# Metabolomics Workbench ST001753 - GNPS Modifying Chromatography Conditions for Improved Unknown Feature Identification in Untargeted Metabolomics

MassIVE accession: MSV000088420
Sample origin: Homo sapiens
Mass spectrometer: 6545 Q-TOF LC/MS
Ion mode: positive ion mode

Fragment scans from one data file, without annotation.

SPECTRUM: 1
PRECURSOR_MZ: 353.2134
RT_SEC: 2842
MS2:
43.0186|96
67.0549|39
97.0648|100
98.9758|80
99.0815|85
119.0862|38
121.0653|69
123.1162|80
133.0994|49
135.0777|61
149.0589|42
149.1302|45
151.1120|70
156.9787|55
181.1010|63
207.1233|49
215.1326|77
219.0770|75
237.1404|42
251.0661|40
267.9391|75
295.1483|36
299.1982|68
309.0646|65
317.2097|38
325.0870|38
336.2250|38
351.1458|44

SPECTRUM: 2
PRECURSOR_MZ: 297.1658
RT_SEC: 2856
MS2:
57.0709|80
66.0448|59
79.0539|53
84.9596|70
95.0848|66
109.1006|72
112.9917|45
113.0578|46
118.0151|72
123.0772|74
131.0828|55
159.1104|42
175.8879|54
178.0602|76
179.0140|46
183.1173|46
186.0275|46
195.1722|95
197.0782|42
213.0719|72
221.0792|47
223.0415|100
223.1099|84
225.0992|60
237.1772|45
257.0446|90
279.1148|96
279.1562|49

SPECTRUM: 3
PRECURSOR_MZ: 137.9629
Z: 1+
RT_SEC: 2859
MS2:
41.0376|28
55.0529|33
55.9338|50
64.9768|7
65.0385|5
66.9851|9
68.0575|26
70.9401|28
77.0391|5
81.9368|100
82.0713|40
92.0553|60
95.0232|23
95.0835|23
109.9395|21
110.0565|34
121.1005|18
123.0741|25
123.0985|4

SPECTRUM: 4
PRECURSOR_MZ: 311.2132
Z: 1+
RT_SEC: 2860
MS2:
43.0155|100
55.0508|40
57.0300|25
69.0655|25
79.0510|34
81.0278|28
81.0661|55
83.0817|39
93.0641|35
95.0446|26
97.0590|36
121.0955|77
123.0758|44
131.0798|26
135.0792|23
138.9803|25
139.1068|62
149.0864|22
162.1990|41
163.0338|25
165.0166|23
173.1234|26
178.9429|25
185.0576|37
205.1152|22
235.8688|24
275.1930|28
279.1465|20

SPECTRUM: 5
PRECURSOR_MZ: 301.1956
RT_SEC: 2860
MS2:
41.0362|40
57.0655|52
67.0492|29
85.0619|28
91.0509|40
93.0637|47
103.0501|31
110.9488|54
125.8815|34
138.0988|31
145.0934|56
157.0943|52
165.0841|95
190.0892|54
205.1158|28
210.0842|51
210.8742|29
213.1225|39
213.8595|32
219.1022|40
222.7973|41
225.0701|37
227.1345|62
228.1149|29
241.8652|34
255.1059|100
260.0253|34
273.1235|29

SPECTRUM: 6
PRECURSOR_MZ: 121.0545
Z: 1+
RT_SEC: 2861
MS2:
43.0260|3
51.0200|8
65.0352|4
67.0259|28
77.0349|100
79.0499|5
91.0503|50
93.0657|17
94.0361|79

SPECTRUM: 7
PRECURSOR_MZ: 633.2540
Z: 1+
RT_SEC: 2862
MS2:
43.0122|7
105.0611|10
116.0624|7
174.0830|11
189.0926|5
191.1076|11
202.0731|7
217.0861|14
255.1022|32
273.1096|10
283.0979|12
291.1226|42
292.1292|20
299.1265|39
300.1338|8
301.1079|15
315.1237|21
325.1066|18
325.1431|24
326.1024|6
331.1543|24
333.1352|18
343.1198|10
379.0513|7
383.1226|6
427.1377|16
429.1616|9
633.2450|100

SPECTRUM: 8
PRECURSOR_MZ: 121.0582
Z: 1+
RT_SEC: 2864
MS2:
43.0225|6
43.0480|3
52.0107|6
64.9697|3
65.0295|7
67.0210|32
77.0298|100
91.0452|49
93.0603|32
94.0305|62
106.0555|7

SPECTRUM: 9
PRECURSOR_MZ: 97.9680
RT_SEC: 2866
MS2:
41.0313|5
53.0307|4
53.9318|4
55.9266|42
56.9342|100
70.9320|11
78.0324|4

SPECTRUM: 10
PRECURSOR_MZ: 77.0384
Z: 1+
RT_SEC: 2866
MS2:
46.9794|43
50.0089|22
51.0153|100
74.0049|16

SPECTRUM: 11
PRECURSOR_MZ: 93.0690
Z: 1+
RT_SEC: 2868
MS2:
48.9550|6
51.0184|52
59.9244|4
77.0330|100
78.0400|9
91.0483|47

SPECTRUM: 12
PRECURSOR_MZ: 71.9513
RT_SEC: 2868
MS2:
40.0536|4
42.0297|84
42.1806|3
42.1997|6
44.0451|100
55.0486|52
55.9296|31
55.9503|29
56.0442|51
57.0519|100

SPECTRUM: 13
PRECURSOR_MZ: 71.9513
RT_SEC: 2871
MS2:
40.3485|1
42.0329|19
44.0481|35
55.0520|40
55.9321|13
55.9557|15
56.0483|17
56.1038|2
57.0559|30
70.0615|6
71.9496|100

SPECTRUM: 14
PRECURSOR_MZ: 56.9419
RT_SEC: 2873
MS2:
55.9345|100
56.0496|38
56.9421|45
56.9647|25
57.0522|1

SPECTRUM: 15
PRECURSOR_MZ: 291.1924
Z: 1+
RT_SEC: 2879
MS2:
57.0702|88
69.0329|57
71.0500|79
71.0852|67
93.0335|73
93.0693|100
105.0705|42
109.1017|94
123.1160|59
134.0581|66
135.1139|74
143.0848|59
145.0976|84
147.1155|65
149.0290|42
149.0945|47
161.0954|82
165.0856|62
172.8607|64
177.1291|42
185.8968|48
186.9386|41
196.8976|50
201.0047|61
227.1790|46
273.1058|76
273.1625|42
273.1882|64

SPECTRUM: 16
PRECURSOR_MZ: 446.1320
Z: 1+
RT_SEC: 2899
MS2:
60.0808|3
93.0699|3
95.0853|6
100.1113|7
133.0865|5
139.1106|5
157.0986|4
158.0813|6
172.1268|6
200.0238|3
211.1458|5
211.1634|6
225.1571|4
253.1602|5
307.2408|3
311.9956|6
313.1183|4
317.2282|7
325.2047|3
335.2345|3
340.8034|6
353.2548|6
361.1609|5
384.1252|8
410.2618|6
413.7945|5
428.2685|5
446.1299|100

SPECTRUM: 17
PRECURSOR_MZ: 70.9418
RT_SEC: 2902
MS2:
43.0175|25
43.0546|10
53.9402|44
55.9341|10
56.0495|9
56.1397|4
70.9417|100

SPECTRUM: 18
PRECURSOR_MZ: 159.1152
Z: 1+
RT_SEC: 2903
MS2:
52.9487|20
55.9348|5
57.9350|100
96.9375|50
96.9560|8
98.9611|60
113.9623|5
126.9669|3
129.0688|4
131.0846|8
159.1150|9

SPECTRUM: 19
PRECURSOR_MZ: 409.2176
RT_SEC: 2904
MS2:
60.0805|13
85.0276|30
89.0602|25
90.9760|16
137.0566|17
149.0579|25
152.0695|23
179.1030|17
183.0760|24
196.0486|15
197.9279|16
237.1059|28
249.0527|12
255.1213|15
265.1089|17
271.1266|21
277.1356|12
281.0165|12
293.1334|15
306.1278|14
317.2237|20
327.8315|11
329.1843|28
351.0349|16
366.2584|31
373.1178|13
391.2112|30
409.2180|100

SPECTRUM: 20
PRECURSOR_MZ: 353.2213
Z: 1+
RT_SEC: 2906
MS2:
70.0665|52
79.0556|68
83.0853|70
90.0903|48
95.0853|90
100.0731|42
100.1112|48
101.0584|47
121.1004|67
123.1161|41
155.0837|47
162.0366|47
165.1276|47
176.0080|39
187.1457|53
208.0520|58
225.2207|42
226.8623|53
237.1504|51
249.8108|39
277.1329|64
277.1868|42
279.1242|47
292.7932|52
306.9658|49
307.0512|77
308.0330|42
335.0450|100

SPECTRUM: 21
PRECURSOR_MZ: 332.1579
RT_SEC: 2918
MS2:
81.0315|8
86.0943|5
96.0544|9
96.9948|7
126.0237|13
126.0881|6
130.0508|11
132.0059|5
157.0986|5
173.0426|7
176.9999|5
181.0813|7
195.1116|9
206.0671|8
223.1605|5
227.1008|5
238.1617|7
243.1715|6
245.1868|7
253.8676|6
259.1048|8
271.1961|10
272.1451|11
296.1502|7
300.1389|100
301.1405|8
314.1409|6
332.1552|7

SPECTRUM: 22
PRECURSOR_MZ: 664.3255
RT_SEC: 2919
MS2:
70.0643|12
119.9526|14
152.0695|17
217.0246|10
271.1073|9
287.1367|8
315.0938|16
321.1207|13
322.1263|7
331.1207|9
333.1002|8
333.1428|8
333.3441|9
416.4911|13
435.2315|17
443.1086|11
470.1961|14
488.2968|55
497.1637|9
510.1685|8
511.1925|13
600.7923|10
604.2645|9
632.2373|18
647.2398|9
655.7004|7
661.3332|9
664.3276|100

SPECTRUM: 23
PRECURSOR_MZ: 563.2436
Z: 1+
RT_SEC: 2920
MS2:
89.0569|5
122.9846|6
123.0781|7
186.1026|5
189.1661|6
199.0161|8
242.8618|7
244.8588|7
262.0679|10
265.1581|3
287.1578|6
291.9498|5
339.1349|4
343.1223|5
350.2521|5
368.2524|3
369.1119|19
369.2335|5
387.1141|9
387.2120|35
388.2195|16
392.2787|8
439.2310|4
467.1625|12
472.1923|4
541.2095|9
549.2252|4
563.2479|100

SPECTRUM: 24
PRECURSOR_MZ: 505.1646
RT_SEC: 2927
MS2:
111.9678|67
152.9938|21
160.9976|12
188.1525|7
191.9243|100
192.9243|17
221.1488|15
232.9490|14
234.9470|11
247.1738|9
249.0873|9
251.1561|8
255.2061|21
258.1939|7
285.1216|14
303.0333|9
329.2078|18
330.2133|9
343.1546|53
344.1555|13
415.1559|6
423.1057|49
424.1125|13
427.1520|6
444.2146|5
469.2827|5
487.3409|6
494.9922|8

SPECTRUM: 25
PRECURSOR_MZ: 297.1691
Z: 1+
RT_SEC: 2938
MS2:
55.0184|40
96.9357|42
96.9663|42
109.0110|55
109.1005|37
116.0340|61
119.0828|36
125.0605|26
129.1095|32
131.0889|32
145.0972|28
147.1155|41
151.1478|27
157.0981|53
181.1199|53
194.9841|58
197.0255|35
209.0923|29
221.1467|31
227.1210|31
237.0513|28
248.1310|39
253.1180|28
255.1119|26
269.1295|28
279.1057|28
279.1547|26
297.1656|100

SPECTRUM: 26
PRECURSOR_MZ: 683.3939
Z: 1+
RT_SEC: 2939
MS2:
223.1501|12
255.1102|14
281.1001|6
293.1896|5
295.2029|36
299.1451|6
313.2120|100
314.2270|7
316.1007|6
332.8178|9
333.0986|5
333.1407|13
358.1375|12
364.8261|17
371.2257|8
400.9925|7
429.0808|11
435.1186|7
447.2282|7
511.2032|5
529.2053|8
537.2210|15
547.2199|9
585.7911|8
588.1840|7
616.2141|7
620.7565|8
629.2159|10

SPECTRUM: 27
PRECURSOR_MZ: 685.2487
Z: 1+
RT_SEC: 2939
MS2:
94.0721|4
116.0682|8
133.0867|4
185.0863|5
255.2120|6
256.2124|8
266.1216|9
295.2009|4
303.1346|4
313.2097|5
389.2226|5
459.2501|7
477.7510|4
489.0010|4
514.2000|4
540.2518|4
549.2202|5
550.1744|5
561.9509|6
581.2584|4
600.6213|6
606.3266|4
628.6661|10
653.2184|56
654.1820|4
654.2230|6
683.6062|4
685.2443|100

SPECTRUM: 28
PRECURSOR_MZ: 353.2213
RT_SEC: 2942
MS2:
55.0181|46
72.0797|52
93.0704|43
95.0845|48
97.0637|54
97.1027|94
99.0805|49
101.0592|52
105.0694|46
107.0855|66
110.0674|41
125.0580|61
129.0523|54
132.0871|57
135.1139|48
137.0571|36
139.0735|38
143.0818|44
161.1326|100
167.0853|41
181.0835|49
255.2123|64
256.2142|69
257.1466|35
307.0655|38
310.0358|40
323.0266|37
335.2187|46

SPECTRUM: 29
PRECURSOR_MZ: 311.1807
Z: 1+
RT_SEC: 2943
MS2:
43.0542|69
57.0700|45
67.0549|53
68.9950|85
69.0687|99
83.0857|86
85.0271|45
85.0990|100
93.0699|49
95.0842|74
99.0427|48
101.0389|61
101.0980|45
123.0809|74
125.0569|44
131.0855|55
152.0890|84
157.0839|61
159.1158|96
189.1233|61
195.0987|55
227.1086|60
247.0459|48
265.1710|46
275.1973|86
293.1632|48
294.2686|52
311.1786|56

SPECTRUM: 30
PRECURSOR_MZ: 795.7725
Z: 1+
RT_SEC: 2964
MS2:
72.0045|45
72.0805|31
86.0976|26
173.1255|23
181.0930|28
213.1637|29
331.1512|26
344.1240|32
359.1985|29
393.1939|31
415.2301|100
506.0653|25
621.3228|25
621.8231|47
678.8849|36
716.3818|98
717.3782|54
719.9017|32
720.3837|71
729.3780|32
743.9035|27
769.4221|46
769.9258|62
778.4180|24
778.9185|44
789.7815|47
791.4042|30
793.0713|37

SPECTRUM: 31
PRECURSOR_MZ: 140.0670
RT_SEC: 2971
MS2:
42.0424|5
51.9397|31
53.0014|5
54.9474|84
55.9344|9
57.9344|25
66.9498|12
66.9865|10
67.9345|6
68.0585|13
68.9427|13
71.0137|4
83.9293|100
95.9753|7
96.0788|26
96.9752|5
98.9351|5
98.9722|5
108.9595|9
140.0652|10

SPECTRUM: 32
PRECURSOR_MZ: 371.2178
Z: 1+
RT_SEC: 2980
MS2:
73.0768|41
81.0715|32
82.0722|25
107.0837|37
110.1102|67
125.0217|31
139.1095|29
162.1374|29
169.1172|46
194.8653|30
197.1253|46
202.1676|25
220.1368|54
226.0854|100
250.1796|36
255.2099|34
258.1457|42
265.0164|28
268.1458|34
282.1582|35
295.0697|66
295.2967|67
300.1940|32
339.2144|67
353.1448|31
353.1859|37
354.2009|25
356.0684|48

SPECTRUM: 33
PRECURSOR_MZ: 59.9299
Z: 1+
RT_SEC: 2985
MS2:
42.0336|4
43.0179|18
44.0503|100
45.0584|23
56.0488|4
59.9308|64

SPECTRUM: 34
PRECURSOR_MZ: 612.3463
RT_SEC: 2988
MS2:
60.0793|3
100.1109|3
142.9416|3
180.1003|100
181.1049|24
184.0673|5
265.1381|4
282.0509|3
303.1730|4
305.1838|36
306.1859|9
312.1330|3
355.0669|3
418.1530|4
419.1867|4
525.2395|6
549.1429|4
581.2356|13
612.3533|3

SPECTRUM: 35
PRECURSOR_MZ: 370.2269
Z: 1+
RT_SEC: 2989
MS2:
71.0487|59
91.0519|46
95.0852|47
100.1108|38
101.0402|42
109.0999|72
110.1053|38
119.0827|52
121.1032|40
123.0795|100
135.1181|63
146.9729|41
151.0778|38
169.1011|38
173.1345|52
175.1445|43
185.1321|56
200.0986|50
204.9959|54
225.1608|44
233.1500|56
234.2283|38
240.1182|53
258.2291|57
261.8421|57
279.0252|39
299.1996|55
316.1578|51

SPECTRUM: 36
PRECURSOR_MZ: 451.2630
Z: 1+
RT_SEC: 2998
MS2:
90.9758|11
95.0836|9
100.9311|8
159.0481|7
161.1328|10
185.1293|11
203.1071|7
207.8601|6
211.0454|10
236.1345|6
239.1487|9
273.1790|5
317.7967|5
320.0966|6
325.8108|7
337.2003|5
342.0102|6
358.0804|5
363.2434|9
376.1079|6
389.1765|9
391.2265|5
393.0504|9
405.1923|9
424.1380|6
433.2485|8
434.2504|5
451.2647|100

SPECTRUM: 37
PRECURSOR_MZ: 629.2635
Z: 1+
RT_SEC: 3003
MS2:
57.0689|25
95.0483|29
129.0289|21
175.1154|19
177.0929|20
255.2077|23
269.1193|24
286.1244|16
321.2118|15
325.1142|59
350.1432|24
385.1622|22
395.0302|37
415.2988|34
435.1764|15
454.3157|58
456.7076|17
512.2242|18
529.2383|42
530.2408|24
532.9467|15
556.3346|19
576.1620|16
582.2107|19
597.2258|18
604.3550|43
611.8505|26
629.2574|100

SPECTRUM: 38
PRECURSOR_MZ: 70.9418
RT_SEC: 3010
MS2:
43.0177|76
43.0555|79
44.0580|100
44.0718|17
53.0374|85
53.9384|61
56.0500|23
70.9423|43

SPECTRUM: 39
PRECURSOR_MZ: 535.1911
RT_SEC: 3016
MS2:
74.9332|4
113.9631|16
121.0983|3
145.0999|4
153.0856|3
164.9174|3
193.9201|46
195.1000|3
225.0316|4
227.1763|6
259.1277|3
283.2397|10
329.1451|4
341.2005|4
359.2180|100
360.2117|8
409.1117|5
435.1277|11
453.1390|6
457.0046|3
512.1152|3
517.2492|3

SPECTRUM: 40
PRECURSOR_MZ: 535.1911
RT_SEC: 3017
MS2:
69.0698|5
105.0693|4
113.9628|15
159.1158|7
161.9696|3
193.9192|17
283.2416|9
341.2058|4
355.1666|5
359.2166|100
360.2228|9
435.1284|11
436.1346|3
442.1663|4
453.1360|5

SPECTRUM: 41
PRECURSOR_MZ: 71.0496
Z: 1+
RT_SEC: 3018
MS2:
40.9707|18
41.0382|34
53.9394|100
54.3024|3
55.9349|28

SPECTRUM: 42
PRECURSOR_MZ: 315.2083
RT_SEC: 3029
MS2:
57.0712|51
67.0548|45
79.0531|95
81.0339|46
84.0882|53
93.0695|77
95.0482|53
109.1019|100
117.0679|44
123.0801|60
131.0829|61
132.9558|51
149.0443|44
149.0639|43
171.1053|45
185.1343|59
195.1146|41
196.0299|52
212.0892|42
227.1148|100
236.8353|74
251.1064|44
251.1422|60
255.1092|64
256.8676|53
269.1245|93
285.2199|54
297.2218|62

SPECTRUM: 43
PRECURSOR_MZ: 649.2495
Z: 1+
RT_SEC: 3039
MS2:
73.0642|23
199.0143|10
201.0955|16
253.1413|15
272.1292|11
279.1503|9
293.8594|17
306.1497|27
307.2155|10
313.1173|16
374.9915|11
413.0154|11
427.1416|9
437.1183|19
443.1407|13
464.2131|23
473.3085|63
473.3593|27
474.3088|10
494.2234|13
556.9478|12
576.1616|10
587.1397|9
589.2494|9
599.2437|22
619.9083|14
640.0182|10
649.2462|100

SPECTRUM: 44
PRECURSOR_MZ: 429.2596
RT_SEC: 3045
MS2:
57.0701|11
74.0963|10
97.0643|14
99.0800|11
113.0955|12
114.9832|18
139.1095|12
142.9360|22
161.0940|10
184.0694|12
197.0733|14
197.0898|10
207.0880|23
217.0465|13
222.1332|9
230.0899|10
255.1309|11
283.0580|9
299.0754|16
315.1987|13
319.2387|15
332.1352|14
369.1967|10
387.7204|11
397.2010|17
403.6521|12
411.2356|17
429.2567|100

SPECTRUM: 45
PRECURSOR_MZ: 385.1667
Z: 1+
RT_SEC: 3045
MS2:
85.0631|49
100.1107|43
105.0700|68
107.0866|50
109.0606|44
119.0488|90
123.1163|43
130.0481|40
142.9366|54
151.0217|46
153.1240|49
175.1169|73
195.0948|42
201.0889|52
211.0438|58
229.0341|49
233.1507|57
238.1038|43
239.0658|72
267.0711|76
271.2047|56
277.8027|72
279.0672|40
279.1111|88
322.9760|43
331.2283|44
339.1673|39
367.1507|100

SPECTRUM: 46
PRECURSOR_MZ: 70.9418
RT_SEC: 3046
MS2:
40.9699|42
41.0400|41
42.0400|6
42.9539|19
43.0175|32
44.0509|23
53.9374|19
70.9413|100

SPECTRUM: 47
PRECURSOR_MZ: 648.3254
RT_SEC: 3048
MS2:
115.9585|8
139.0368|10
162.0529|8
233.0839|10
234.0904|14
257.0869|7
274.1273|7
299.0993|12
307.1491|12
314.1505|14
315.1282|16
333.1998|9
425.1346|7
426.1447|13
454.1271|17
454.2708|14
467.9324|10
472.3004|100
490.2054|7
495.7099|11
546.1369|13
557.6463|8
588.2009|7
601.4806|9
605.2370|7
615.9856|9
617.2186|8
648.3295|39

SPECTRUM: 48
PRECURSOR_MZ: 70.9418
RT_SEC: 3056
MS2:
41.0384|23
43.0184|28
43.0543|18
53.0364|12
53.9395|52
54.1607|4
70.9430|100

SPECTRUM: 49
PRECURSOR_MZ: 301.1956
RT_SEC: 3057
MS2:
69.0705|69
85.0657|42
95.0850|56
105.0681|48
107.0849|47
109.0998|97
111.0773|38
112.0707|46
117.0698|91
119.0827|52
129.0740|36
133.1003|39
145.1035|62
164.8725|91
172.1311|37
176.1047|40
179.1056|44
199.1468|100
213.1605|48
214.0349|50
226.0700|46
241.0927|89
241.1883|64
243.1458|91
255.1101|65
256.1162|62
269.0815|39
283.1515|51

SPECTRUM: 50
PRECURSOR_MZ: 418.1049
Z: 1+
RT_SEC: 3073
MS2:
100.1133|5
108.0534|4
115.0785|5
119.0492|8
120.0786|4
129.0562|6
136.9188|4
137.0594|4
142.9374|22
146.9884|8
150.9818|5
187.1449|6
212.1475|4
279.1029|100
280.1047|5
292.1492|5
293.7946|5
299.1315|4
301.1415|4
317.0240|7
344.1343|6
347.1665|5
354.0631|5
354.9282|5
359.0673|8
367.8042|5
377.0773|10
378.0693|4

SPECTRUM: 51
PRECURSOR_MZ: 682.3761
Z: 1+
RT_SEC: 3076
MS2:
136.0818|8
157.0469|9
192.1011|6
201.1208|5
259.1700|5
317.1047|5
327.1689|6
333.1011|6
346.1734|4
359.1223|6
383.1994|9
390.1670|13
417.1660|7
418.1816|5
491.2531|5
506.3432|29
507.3525|6
511.1925|5
529.1985|10
557.2761|9
585.6158|9
594.6890|15
613.2191|8
629.2200|9
647.2083|6
665.2566|5
667.9387|8
682.3742|100
